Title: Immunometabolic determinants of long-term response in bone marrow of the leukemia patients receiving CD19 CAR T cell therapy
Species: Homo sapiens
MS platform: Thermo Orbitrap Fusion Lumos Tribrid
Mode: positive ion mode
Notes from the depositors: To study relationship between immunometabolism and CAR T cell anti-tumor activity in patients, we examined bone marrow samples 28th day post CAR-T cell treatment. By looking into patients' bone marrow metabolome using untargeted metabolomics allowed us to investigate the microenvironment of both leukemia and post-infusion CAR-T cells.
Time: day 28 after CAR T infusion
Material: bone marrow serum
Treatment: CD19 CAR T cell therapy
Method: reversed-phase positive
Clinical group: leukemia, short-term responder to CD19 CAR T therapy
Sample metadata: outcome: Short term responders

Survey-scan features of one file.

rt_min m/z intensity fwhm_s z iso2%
13.02 107.0189 3.2e6 6 - -
13.02 372.7943 3.0e6 5 - -
13.02 119.9571 2.9e6 6 - -
13.02 590.7449 2.7e6 6 - -
13.02 156.9806 2.5e6 6 - -
13.02 211.0106 2.3e6 5 - -
13.02 135.9702 2.2e6 5 - -
13.02 132.9569 1.3e6 6 - -
13.03 591.7429 2.9e6 6 - -
13.03 416.8154 2.7e6 7 - -
13.03 152.0706 1.8e6 11 - -
13.03 304.9215 1.8e6 5 - -
13.03 132.0352 1.8e6 6 - -
13.05 494.7117 3.9e6 8 - -
13.05 506.2130 1.7e6 5 - -
13.06 149.0961 2.5e6 9 - -
13.06 494.2124 2.1e6 6 - -
13.06 258.9373 1.6e6 4 - -
13.07 123.0403 2.6e6 7 - -
13.07 506.7120 2.1e6 5 - -
13.07 128.0192 8.4e5 6 - -
13.08 125.9857 3.4e6 3 - -
13.08 180.1020 5.6e5 3 - -
13.09 328.5943 3.5e6 6 2 -
13.09 151.0352 2.6e6 6 - -
13.09 703.1858 1.9e6 8 - -
13.09 402.5599 1.3e6 8 - -
13.09 268.2455 7.8e5 10 - -
13.09 389.0613 1.9e6 3 - -
13.09 403.0592 1.7e6 5 2 -
13.09 315.9413 1.6e6 4 - -
13.09 379.2435 1.3e6 5 - -
13.09 423.0736 1.3e6 5 - -
13.09 885.4910 1.0e6 6 - -
13.09 175.9546 8.6e5 10 - -
13.10 327.5960 2.4e6 7 - -
13.10 273.9169 2.4e6 4 - -
13.10 423.8435 2.1e6 4 - -
13.10 379.7429 1.9e6 6 - -
13.10 292.9255 1.1e6 4 - -
13.10 388.5615 8.8e5 3 - -
13.11 131.5335 4.5e6 2 - -
13.11 702.1864 4.4e6 9 - -
13.11 328.0954 2.9e6 7 - -
13.11 240.0996 2.2e6 10 - -
13.11 422.8457 2.0e6 3 - -
13.11 761.5882 1.9e6 11 - -
13.11 393.0743 1.9e6 3 2 -
13.11 809.5869 1.8e6 14 1 -
13.11 143.9968 1.6e6 4 - -
13.11 572.3709 1.3e6 8 - -
13.11 307.6514 1.2e6 8 - -
13.11 422.5737 1.2e6 4 - -
13.11 401.2637 1.2e6 5 - -
13.11 112.9783 9.9e5 4 - -
13.11 275.9121 9.8e5 3 - -
13.11 700.1898 8.8e5 8 - -
13.11 392.5744 7.7e5 3 - -
13.12 124.0869 4.1e6 4 - -
13.12 701.1882 3.4e6 7 - -
13.12 317.6600 2.5e6 8 - -
13.12 139.0179 2.0e6 8 - -
13.12 339.1228 2.0e6 2 - -
13.12 315.0279 1.6e6 8 - -
13.12 299.1435 1.6e6 6 - -
13.12 319.1089 1.6e6 4 2 -
13.12 277.1327 1.6e6 7 - -
13.12 276.6333 1.4e6 10 - -
13.12 356.0541 1.3e6 7 - -
13.12 316.0254 1.3e6 6 - -
13.12 368.8412 1.2e6 5 - -
13.12 355.0563 1.1e6 7 - -
13.12 354.9319 1.0e6 8 - -
13.12 601.2656 9.7e5 6 - -
13.12 581.2956 9.6e5 7 - -
13.12 288.6410 8.4e5 4 - -
13.12 704.1863 6.1e5 4 - -
13.13 288.1605 4.4e6 6 2 -
13.13 478.3290 3.8e6 11 1 -
13.13 339.6219 3.2e6 6 2 -
13.13 314.0300 3.0e6 9 - -
13.13 410.7619 2.0e6 7 - -
13.13 422.7621 1.7e6 6 - -
13.13 318.6098 1.4e6 3 - -
13.13 543.7731 1.1e6 6 - -
13.13 395.2200 1.1e6 6 - -
13.13 111.0391 9.4e5 6 - -
13.13 680.9195 9.0e5 3 - -
13.13 347.1097 8.7e5 3 - -
13.14 276.6522 3.9e6 8 2 -
13.14 786.6008 3.3e6 24 1 -
13.14 318.1596 2.0e6 10 - -
13.14 627.2228 1.2e6 6 2 -
13.14 420.2483 8.3e5 6 2 -
13.14 363.1846 7.8e5 3 - -
13.14 184.4856 7.5e5 4 - -
13.15 780.5531 4.7e6 15 1 -
13.15 598.2650 4.1e6 10 - -
13.15 307.1501 3.9e6 8 - -
13.15 552.2596 2.8e6 5 - -
